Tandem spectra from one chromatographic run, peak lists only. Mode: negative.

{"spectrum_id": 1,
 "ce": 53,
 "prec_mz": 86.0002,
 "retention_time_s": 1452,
 "ions": [[86.000,100],[63.047,39],[62.264,38],[54.128,35]]}

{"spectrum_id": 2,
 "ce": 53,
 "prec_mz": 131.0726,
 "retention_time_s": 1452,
 "ions": [[131.072,100],[85.066,94],[106.773,49],[124.891,47],[92.238,47],[93.432,43],[116.545,41],[57.099,39],[63.391,39],[77.404,38],[53.218,34]]}

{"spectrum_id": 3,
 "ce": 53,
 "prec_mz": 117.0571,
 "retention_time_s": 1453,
 "ions": [[73.030,100],[99.927,90],[91.975,62],[71.051,61]]}

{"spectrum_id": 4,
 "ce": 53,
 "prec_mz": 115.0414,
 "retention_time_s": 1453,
 "ions": [[91.660,100],[84.703,96],[74.216,92],[102.013,90],[52.809,89],[50.730,81],[88.620,77]]}

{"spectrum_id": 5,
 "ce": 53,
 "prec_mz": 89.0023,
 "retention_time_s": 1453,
 "ions": [[71.014,100],[87.009,89]]}

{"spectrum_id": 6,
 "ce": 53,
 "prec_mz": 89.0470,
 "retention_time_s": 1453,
 "ions": [[71.014,100],[87.010,71]]}

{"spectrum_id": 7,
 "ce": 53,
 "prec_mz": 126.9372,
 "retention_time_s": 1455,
 "ions": [[82.947,100],[65.057,37],[105.077,36]]}

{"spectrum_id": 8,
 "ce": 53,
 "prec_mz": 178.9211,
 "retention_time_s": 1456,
 "ions": [[57.976,100],[125.960,96],[178.922,94],[116.014,75],[58.057,66]]}

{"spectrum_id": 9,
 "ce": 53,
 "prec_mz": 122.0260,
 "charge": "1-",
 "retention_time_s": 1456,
 "ions": [[61.988,100],[122.026,62],[94.031,57],[82.940,43]]}

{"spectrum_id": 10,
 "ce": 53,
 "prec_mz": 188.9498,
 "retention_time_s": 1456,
 "ions": [[144.961,100],[142.495,90],[112.342,67],[127.057,65],[70.172,60]]}

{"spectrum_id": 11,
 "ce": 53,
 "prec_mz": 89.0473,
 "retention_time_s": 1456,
 "ions": [[71.014,100],[87.009,96],[72.993,17]]}

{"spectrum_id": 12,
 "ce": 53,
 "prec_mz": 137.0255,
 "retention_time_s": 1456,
 "ions": [[93.035,100],[128.095,17],[56.893,12]]}

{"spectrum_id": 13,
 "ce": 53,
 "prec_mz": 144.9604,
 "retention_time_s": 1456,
 "ions": [[109.759,100],[94.996,91],[73.648,83],[65.703,81],[56.160,78]]}

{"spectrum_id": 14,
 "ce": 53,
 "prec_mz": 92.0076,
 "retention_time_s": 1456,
 "ions": [[78.962,100],[59.276,90],[51.094,89],[51.919,71]]}

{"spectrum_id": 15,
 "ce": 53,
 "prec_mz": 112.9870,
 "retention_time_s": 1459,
 "ions": [[68.996,100],[82.110,12],[52.786,10]]}

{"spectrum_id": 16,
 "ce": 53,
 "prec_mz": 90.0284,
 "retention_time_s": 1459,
 "ions": [[90.029,100],[78.834,6],[64.392,5],[51.684,4]]}

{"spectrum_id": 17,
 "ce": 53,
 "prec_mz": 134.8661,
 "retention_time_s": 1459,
 "ions": [[134.867,100],[96.864,13],[100.888,13],[78.891,12]]}

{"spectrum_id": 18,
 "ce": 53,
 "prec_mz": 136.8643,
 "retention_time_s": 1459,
 "ions": [[93.035,100],[136.864,74],[90.863,20]]}

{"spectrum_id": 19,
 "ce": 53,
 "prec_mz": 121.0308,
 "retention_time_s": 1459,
 "ions": [[121.031,100],[108.869,17],[84.612,15]]}

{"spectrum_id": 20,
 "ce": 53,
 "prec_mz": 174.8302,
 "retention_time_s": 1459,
 "ions": [[146.963,100],[118.968,66],[174.829,26],[90.972,20],[134.981,19],[90.965,19]]}

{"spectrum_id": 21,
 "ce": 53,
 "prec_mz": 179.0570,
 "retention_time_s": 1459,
 "ions": [[165.027,100],[119.566,92],[134.532,88],[62.248,86],[137.311,86],[57.976,84]]}

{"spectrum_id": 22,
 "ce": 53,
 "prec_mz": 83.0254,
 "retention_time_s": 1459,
 "ions": [[83.026,100],[73.333,92],[63.823,83],[58.454,78],[58.171,77]]}

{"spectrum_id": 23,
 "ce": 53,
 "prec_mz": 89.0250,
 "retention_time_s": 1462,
 "ions": [[89.025,100],[71.014,3],[87.009,2]]}

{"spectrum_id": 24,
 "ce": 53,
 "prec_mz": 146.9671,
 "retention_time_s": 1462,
 "ions": [[61.988,100],[89.025,5],[102.950,5],[87.926,4]]}

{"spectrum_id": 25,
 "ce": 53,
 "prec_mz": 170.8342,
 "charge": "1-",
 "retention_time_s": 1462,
 "ions": [[170.834,100],[68.496,26],[93.765,25],[57.313,24],[82.747,23],[52.803,22],[67.076,21]]}

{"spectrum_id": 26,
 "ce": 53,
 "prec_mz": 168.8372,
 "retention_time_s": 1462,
 "ions": [[168.838,100],[148.936,37],[139.332,33],[118.401,33],[79.981,32],[59.239,29],[93.312,29],[53.841,25]]}

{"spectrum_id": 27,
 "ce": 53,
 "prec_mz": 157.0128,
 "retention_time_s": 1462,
 "ions": [[89.025,100],[79.661,19],[93.859,18],[62.125,18],[53.313,16],[67.989,16],[51.648,15],[57.564,15]]}

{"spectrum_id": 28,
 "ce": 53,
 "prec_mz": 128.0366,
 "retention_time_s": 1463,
 "ions": [[128.037,100],[94.374,45],[121.164,44],[70.530,38],[101.243,38],[76.269,37],[91.840,37],[76.293,36],[101.795,35],[74.336,35],[50.359,31]]}

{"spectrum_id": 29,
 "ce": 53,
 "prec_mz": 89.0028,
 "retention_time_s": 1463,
 "ions": [[71.014,100],[87.009,69]]}

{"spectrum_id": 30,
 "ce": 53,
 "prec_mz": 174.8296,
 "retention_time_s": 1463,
 "ions": [[146.962,100],[118.968,80],[90.972,52],[166.030,24],[106.034,23],[110.913,23],[171.164,20]]}

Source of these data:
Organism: Rattus norvegicus
MS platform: Thermo Q Exactive Orbitrap
Time: 3 weeks treatment
Treatment: vehicle (saline)
Material: serum
Health: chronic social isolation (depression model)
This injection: chromatography: HILIC; SeQuant ZIC-HILIC (150 x 2.1mm,5um); group: Chronic social isolation
Project: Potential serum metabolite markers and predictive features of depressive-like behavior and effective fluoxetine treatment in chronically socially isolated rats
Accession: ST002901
